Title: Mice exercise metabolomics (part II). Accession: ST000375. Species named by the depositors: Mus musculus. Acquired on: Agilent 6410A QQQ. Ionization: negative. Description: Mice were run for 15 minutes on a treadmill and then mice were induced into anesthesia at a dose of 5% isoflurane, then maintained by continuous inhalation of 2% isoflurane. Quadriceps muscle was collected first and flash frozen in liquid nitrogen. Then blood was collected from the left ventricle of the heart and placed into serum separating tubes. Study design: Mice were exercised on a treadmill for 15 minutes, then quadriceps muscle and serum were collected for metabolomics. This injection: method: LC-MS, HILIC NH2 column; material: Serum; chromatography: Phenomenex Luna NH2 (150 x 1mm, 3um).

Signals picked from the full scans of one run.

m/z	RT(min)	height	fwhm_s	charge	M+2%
211.170	4.13	6.7e3	10	1	-
199.171	4.15	3.1e5	9	1	1
295.228	4.15	2.9e4	11	1	-
383.153	4.18	4.1e4	9	1	-
561.379	4.18	1.1e4	9	1	10
188.987	4.20	2.2e5	8	1	6
385.166	4.20	9.4e3	13	1	-
197.155	4.23	2.2e4	14	1	-
195.139	4.26	9.2e3	17	1	-
231.022	4.28	2.1e4	10	1	38
367.108	4.30	3.4e4	13	1	-
317.059	4.30	1.4e4	10	-	-
204.981	4.31	4.2e4	8	1	-
296.135	4.33	9.2e3	18	1	-
413.200	4.40	4.4e4	10	1	15
293.177	4.40	3.3e4	11	1	-
955.972	4.45	2.5e4	273	-	-
352.086	4.45	9.0e3	10	1	12
153.020	4.46	4.1e4	8	1	-
161.987	4.46	2.3e4	9	1	6
188.004	4.46	2.1e4	11	-	-
243.063	4.46	1.0e4	53	-	-
175.043	4.48	1.3e4	206	-	-
205.123	4.50	1.8e4	10	1	-
161.134	4.50	1.2e4	10	1	-
187.134	4.50	1.1e4	11	1	-
226.018	4.50	6.8e3	9	1	-
183.139	4.51	1.5e4	10	1	-
415.321	4.51	1.5e4	11	1	8
159.118	4.51	1.4e4	10	1	-
171.139	4.53	9.4e4	11	1	1
193.124	4.55	1.3e4	11	1	-
185.120	4.56	1.0e4	10	1	-
173.987	4.58	3.9e4	10	1	6
169.124	4.60	2.2e4	19	1	-
207.069	4.63	1.1e4	207	-	-
286.146	4.65	9.7e3	12	-	-
978.979	4.70	1.4e4	17	-	-
335.223	4.70	7.2e3	14	1	15
352.086	4.75	8.5e3	10	1	9
1179.739	4.75	7.3e3	12	1	30
157.124	4.76	5.5e4	11	1	-
241.087	4.76	1.5e4	10	-	-
116.072	4.78	1.1e5	47	-	-
351.220	4.78	6.7e3	34	-	-
481.281	4.81	1.5e4	11	1	-
429.301	4.81	9.8e3	10	1	10
187.134	4.81	7.5e3	10	-	-
292.073	4.83	9.6e3	45	-	-
212.003	4.85	2.1e5	8	1	5
147.046	4.85	1.5e4	19	-	-
164.073	4.86	2.5e5	19	-	-
117.075	4.86	8.2e3	44	-	-
1151.707	4.88	1.8e4	11	1	28
810.529	4.90	2.1e4	10	1	23
165.089	4.91	4.9e4	10	1	-
233.014	4.95	6.8e3	11	1	8
292.092	4.96	2.2e4	6	-	-
203.084	4.98	2.2e5	21	1	-
230.014	4.98	5.7e4	9	1	-
599.321	5.00	4.6e4	10	1	8
788.546	5.00	1.1e4	10	1	13
150.057	5.00	7.7e3	10	-	-
449.255	5.01	3.5e4	9	1	6
159.104	5.01	6.6e3	11	-	-
143.109	5.03	4.9e4	14	1	-
277.159	5.03	7.1e3	14	1	-
146.083	5.05	9.7e3	80	-	-
129.057	5.06	2.5e5	10	1	1
498.290	5.06	4.0e4	10	1	11
385.170	5.10	2.3e4	9	1	-
597.304	5.10	2.2e4	9	1	-
619.290	5.11	6.6e4	8	1	22
148.045	5.11	2.6e4	18	-	-
387.185	5.11	1.2e4	9	1	15
243.172	5.11	7.1e3	9	1	-
114.057	5.16	5.5e4	51	-	-
595.289	5.16	3.4e4	8	1	-
571.289	5.16	1.0e4	7	1	-
137.025	5.18	1.6e5	8	1	1
141.093	5.18	9.7e3	9	1	-
196.075	5.20	7.0e3	62	-	-
246.008	5.21	8.3e3	11	-	-
61.989	5.25	7.4e3	11	-	-
159.103	5.25	7.1e3	9	1	-
294.068	5.30	7.7e3	45	-	-
170.074	5.31	4.4e4	9	1	2
185.097	5.31	2.7e4	7	1	-
169.066	5.31	1.5e4	10	-	-
292.073	5.40	1.6e4	59	-	-
182.046	5.43	1.5e4	13	-	-
131.071	5.43	7.5e3	12	1	-
135.032	5.46	3.6e4	30	1	-
242.176	5.48	8.3e3	12	-	-
242.081	5.60	1.5e4	95	-	-
448.307	5.61	7.1e4	20	1	6
511.302	5.61	8.0e3	14	1	12
197.068	5.65	2.0e4	37	-	-
391.285	5.81	7.4e3	61	-	-
117.056	5.90	1.4e4	17	1	-
247.041	6.08	1.5e4	72	-	-
180.065	6.46	6.9e4	60	1	-
178.049	6.55	2.4e4	30	1	-
255.230	6.70	6.9e3	12	-	-
263.103	6.81	3.2e4	21	1	-
343.029	6.86	7.9e3	19	1	99
124.005	6.98	1.3e5	74	1	-
249.025	6.98	7.7e3	63	-	-
126.002	7.05	7.1e3	40	-	-
175.039	7.28	1.1e4	23	-	-
255.230	7.38	7.5e3	71	-	-
118.048	7.40	1.9e4	53	-	-
207.067	7.48	7.5e3	54	-	-
174.085	7.53	2.2e4	36	-	-
178.046	7.58	1.6e4	23	-	-
131.080	7.58	1.5e4	20	-	-
957.970	7.59	7.9e3	270	-	-
178.048	7.64	1.6e4	32	-	-
175.042	7.71	8.9e3	51	-	-
145.059	7.74	2.0e5	23	1	1
127.049	7.74	1.6e4	23	-	-
271.001	7.79	1.1e4	68	-	-
181.964	7.91	1.3e4	13	1	39
203.020	7.93	1.7e4	44	1	34
227.064	8.23	7.6e3	51	1	-
345.013	8.33	8.7e3	42	-	-
223.019	8.38	1.6e4	48	-	-
141.016	8.39	1.7e5	57	-	-
59.014	8.39	3.5e4	55	-	-
469.027	8.41	1.2e4	37	-	-
305.022	8.43	2.8e4	45	-	-
320.969	8.44	7.2e3	48	-	-
387.025	8.46	2.2e4	42	-	-
301.095	8.48	8.6e3	24	1	-
444.983	8.51	1.2e4	41	-	-
142.020	8.51	8.8e3	56	-	-
89.024	8.56	2.2e4	39	-	-
526.985	8.56	7.2e3	41	-	-
201.037	8.58	9.7e4	24	1	-
118.969	8.59	1.7e4	53	-	-
257.074	8.59	1.2e4	26	1	-
364.977	8.59	7.3e3	43	-	-
116.972	8.61	4.9e4	53	-	-
980.016	8.63	4.5e4	270	1	6
362.980	8.64	1.8e4	43	-	-
280.977	8.66	1.3e4	44	-	-
392.990	8.68	7.5e3	34	-	-
171.026	8.71	4.1e4	42	-	-
340.933	8.71	8.4e3	40	-	-
335.032	8.71	7.5e3	36	-	-
187.041	8.74	2.2e4	30	1	-
148.980	8.74	2.2e4	40	-	-
146.982	8.76	6.4e4	40	-	-
338.936	8.76	1.2e4	39	-	-
186.044	8.76	6.8e3	33	-	-
420.938	8.79	8.5e3	39	-	-
316.889	8.83	7.7e3	34	-	-
316.882	8.99	8.0e3	30	-	-
150.885	9.01	8.5e3	21	-	-
154.061	9.03	7.6e3	25	-	-
292.840	9.06	7.6e3	37	-	-
340.923	9.08	7.1e3	21	-	-
59.032	9.09	1.7e4	22	-	-
141.031	9.11	7.3e4	24	-	-
338.925	9.13	1.0e4	22	-	-
1028.117	9.54	1.1e4	69	-	-
1026.121	9.54	8.2e3	68	1	-
766.355	9.54	6.7e3	68	-	-
852.279	9.56	1.0e4	68	1	-
968.175	9.56	9.1e3	71	-	-
795.333	9.56	7.7e3	69	-	-
1144.010	9.56	6.8e3	70	-	-
914.220	9.59	6.7e3	68	-	-
910.227	9.61	9.2e3	70	-	-
678.435	9.63	1.5e4	65	-	-
972.167	9.63	9.1e3	69	-	-
154.075	9.64	2.0e4	42	1	-
824.303	9.64	7.6e3	70	-	-
882.251	9.64	7.2e3	68	-	-
793.342	9.64	6.7e3	69	-	-
825.301	9.66	6.9e3	68	-	-
912.223	9.68	9.5e3	70	-	-
1086.063	9.68	7.7e3	70	1	-
854.276	9.69	1.0e4	68	-	-
792.334	9.71	2.0e4	68	-	-
1146.006	9.71	7.4e3	71	-	-
796.328	9.73	2.4e4	67	-	-
618.491	9.73	1.7e4	62	-	-
676.439	9.73	1.4e4	67	-	-
680.432	9.73	1.0e4	65	-	-
1030.113	9.73	9.6e3	69	-	-
1088.060	9.73	7.6e3	71	-	-
790.339	9.74	8.6e3	69	-	-
823.304	9.74	6.8e3	69	-	-
883.249	9.76	6.9e3	69	-	-
677.436	9.78	7.1e3	65	-	-
649.461	9.78	7.0e3	67	-	-
738.379	9.79	1.0e4	67	-	-
765.356	9.79	7.1e3	69	-	-
794.331	9.81	2.7e4	67	-	-
970.170	9.81	1.1e4	69	-	-
734.386	9.81	9.8e3	68	-	-
736.383	9.84	1.4e4	67	-	-
622.484	9.84	1.0e4	60	-	-
620.487	9.86	1.8e4	61	-	-
798.324	9.86	1.4e4	68	-	-
616.495	9.86	9.7e3	63	1	-
648.463	9.86	7.0e3	65	-	-
560.543	9.93	3.1e4	58	-	-
324.753	9.93	1.2e4	57	-	-
384.700	9.93	1.2e4	59	-	-
556.550	9.93	6.7e3	61	-	-
562.539	9.94	2.7e4	58	-	-
500.598	9.94	2.3e4	59	-	-
558.546	9.94	2.1e4	60	-	-
272.793	9.94	1.7e4	65	-	-
210.849	9.94	1.4e4	67	-	-
266.803	9.96	5.0e4	64	-	-
386.696	9.96	1.2e4	55	-	-
440.652	9.96	8.9e3	59	-	-
506.588	9.98	1.1e4	58	-	-
94.942	9.99	2.9e4	72	-	-
444.645	9.99	2.6e4	58	-	-
564.536	9.99	1.5e4	59	-	-
92.945	10.01	4.5e4	72	-	-
150.899	10.01	2.0e4	66	-	-
498.601	10.01	7.9e3	59	-	-
326.750	10.04	2.2e4	56	-	-
504.591	10.04	2.1e4	60	-	-
446.642	10.08	1.7e4	56	-	-
154.893	10.08	7.2e3	60	-	-
270.796	10.09	5.3e4	62	-	-
330.743	10.09	7.9e3	59	-	-
442.649	10.13	2.4e4	58	-	-
208.852	10.13	1.0e4	69	-	-
212.845	10.13	7.0e3	66	-	-
502.594	10.14	2.8e4	59	-	-
328.747	10.16	1.9e4	55	-	-
448.639	10.16	7.0e3	56	-	-
268.800	10.18	8.2e4	62	-	-
152.896	10.19	2.1e4	66	-	-
957.847	10.19	8.2e3	74	-	-
955.850	10.28	2.5e4	74	-	-
258.997	10.28	1.4e4	7	-	-
316.951	10.28	8.5e3	5	-	-
1009.892	10.29	1.3e4	5	-	-
157.012	10.33	8.1e3	5	-	-
171.027	10.34	6.9e4	23	1	-
193.009	10.34	8.2e3	14	-	-
253.029	10.34	7.5e3	18	-	-
275.012	10.34	7.1e3	24	-	-
417.035	10.36	8.0e3	27	-	-
240.048	10.38	1.8e4	11	1	-
128.035	10.39	5.0e4	12	1	-
185.993	10.39	1.1e4	14	-	-
280.977	10.39	8.5e3	52	-	-
210.037	10.43	1.1e4	13	-	-
362.980	10.53	1.3e4	43	1	-
320.970	10.54	7.5e3	80	-	-
116.972	10.56	3.7e4	71	-	-
444.983	10.56	9.5e3	44	-	-
526.984	10.56	7.3e3	43	-	-
118.969	10.58	1.3e4	70	-	-
304.938	10.63	8.7e3	93	-	-
826.453	10.63	6.7e3	19	-	-
550.946	10.66	7.8e3	61	-	-
387.025	10.68	3.9e4	56	1	4
469.027	10.68	2.1e4	52	1	-
551.028	10.69	1.2e4	48	-	-
386.941	10.71	9.5e3	80	-	-
468.944	10.71	7.7e3	78	1	42
175.042	10.73	1.2e4	35	1	-
633.029	10.73	6.7e3	46	1	-
59.014	10.76	5.3e4	83	-	-
427.016	10.76	1.4e4	64	-	-
305.022	10.78	4.2e4	60	-	-
614.980	10.78	7.0e3	48	-	-
223.019	10.79	2.4e4	66	-	-
574.990	10.81	1.2e4	58	-	-
141.016	10.83	2.7e5	81	1	1
127.001	10.84	1.0e4	82	-	-
345.014	10.86	2.5e4	76	-	-
509.018	10.86	8.1e3	58	1	-
492.989	10.89	1.5e4	61	-	-
532.980	10.89	8.8e3	65	-	-
263.012	10.93	9.3e3	81	-	-
656.991	10.96	6.8e3	23	-	-
410.986	10.98	2.3e4	72	-	-
328.983	11.13	2.2e4	82	-	-
450.978	11.16	7.7e3	71	-	-
181.009	11.29	1.2e4	116	-	-
246.980	11.38	2.2e4	105	-	-
222.936	11.38	6.7e3	110	-	-
135.029	11.39	2.3e4	25	1	-
368.975	11.43	8.4e3	84	-	-
191.055	11.56	1.4e4	9	-	-
195.050	11.63	8.6e3	10	-	-
179.055	11.63	8.5e3	12	-	-
352.944	11.74	7.0e3	71	-	-
286.973	11.78	9.7e3	85	-	-
204.970	11.78	9.2e3	86	-	-
270.942	11.78	7.3e3	55	-	-
557.456	11.79	1.3e4	16	1	-
400.867	11.86	7.1e3	58	-	-
188.939	11.91	1.9e4	87	-	-
151.026	11.96	1.3e4	15	1	-
352.862	11.96	8.3e3	63	-	-
228.931	11.98	7.6e3	76	-	-
286.891	11.99	7.3e3	77	-	-
294.903	12.08	9.9e3	71	-	-
246.898	12.18	1.2e4	81	1	37
131.082	12.19	9.2e3	34	1	-
559.472	12.23	7.1e3	27	-	-
573.453	12.24	9.7e3	32	1	-
575.467	12.29	1.1e4	31	-	-
145.098	12.33	1.7e4	32	1	-
595.493	12.44	3.8e4	18	1	12
593.479	12.56	4.4e4	16	1	-
591.463	12.69	1.1e4	19	1	-
124.016	12.71	1.7e4	10	1	-
246.968	12.71	1.3e4	8	1	41
228.995	12.71	6.9e3	9	-	-
167.022	12.73	3.7e5	10	1	1
335.050	12.73	3.8e4	8	1	3
189.003	12.73	3.0e4	10	1	-
357.031	12.73	2.2e4	7	1	4
539.432	12.73	1.1e4	17	1	-
224.980	12.73	1.1e4	11	-	-
271.006	12.73	7.3e3	9	1	-
246.900	12.86	9.1e3	8	-	-
132.031	12.86	7.9e3	10	-	-
445.333	13.01	1.8e4	12	1	-
146.047	13.03	7.9e4	10	1	1
168.029	13.03	3.7e4	10	1	1
225.987	13.03	1.3e4	10	-	-
128.037	13.03	1.0e4	9	-	-
204.006	13.03	9.8e3	10	-	-
359.045	13.03	6.8e3	8	-	-
273.992	13.03	6.7e3	12	1	-
208.021	13.04	7.1e3	10	-	-
980.016	13.08	4.1e4	162	-	-
141.019	13.23	1.7e4	35	-	-
955.972	13.23	1.2e4	139	-	-
246.900	13.23	8.6e3	34	-	-
188.941	13.24	1.7e4	42	1	-
122.969	13.44	9.9e3	55	-	-
467.375	13.86	8.1e3	24	-	-
980.016	14.29	3.7e4	137	1	7
204.915	14.31	1.0e4	106	1	-
238.080	14.38	6.6e3	19	2	-
138.943	14.44	8.2e3	98	-	-
220.889	14.91	1.3e4	74	-	-
236.863	14.99	7.3e3	55	-	-
224.064	15.03	2.0e4	12	2	-
311.221	15.49	1.5e4	9	1	-
315.040	15.51	9.3e3	4	1	-
263.627	15.51	6.7e3	9	2	-
497.031	15.53	6.3e4	8	1	2
496.031	15.53	2.8e4	8	-	-
495.029	15.53	2.8e4	8	-	-
534.988	15.53	1.1e4	11	1	10
309.098	15.53	6.8e3	6	-	-
827.052	15.54	1.2e4	8	1	-
865.008	15.54	7.1e3	11	1	18
283.022	15.59	1.1e4	11	-	-
331.028	15.61	1.4e4	11	-	-
513.012	15.61	8.1e3	9	2	-
698.002	15.63	1.4e4	11	-	-
740.961	15.63	1.1e4	11	1	-
333.018	15.63	1.1e4	11	1	-
390.997	15.63	8.3e3	14	1	-
329.026	15.64	5.3e5	11	-	-
659.046	15.64	1.2e5	10	1	7
366.979	15.64	1.1e5	11	1	11
979.978	15.64	5.9e4	11	-	-
164.013	15.64	3.8e4	11	-	-
1027.019	15.64	1.4e4	10	-	-
311.016	15.64	8.3e3	11	1	-
1064.972	15.64	8.3e3	10	-	-
422.944	15.64	8.2e3	11	-	-
505.025	15.64	8.2e3	9	1	-
424.938	15.64	6.8e3	14	-	-
703.006	15.66	1.6e4	10	-	-
406.970	15.66	1.5e4	11	-	-
1011.045	15.66	1.3e4	10	1	-
284.029	15.66	1.0e4	9	-	-
719.983	15.66	9.4e3	11	1	-
351.006	15.78	9.7e4	32	-	-
979.985	15.79	3.3e4	59	1	-
719.983	15.79	9.7e3	31	-	-
740.961	15.79	9.7e3	31	1	-
1033.023	15.79	7.7e3	25	-	-
643.070	15.81	3.2e4	32	-	-
973.090	15.81	7.8e3	29	1	-
681.026	15.83	5.4e4	30	1	-
239.091	15.86	1.9e4	11	1	-
644.072	15.86	1.3e4	32	-	-
670.036	15.86	7.5e3	27	2	-
164.013	15.88	4.5e4	31	-	-
1011.045	15.88	1.5e4	29	1	-
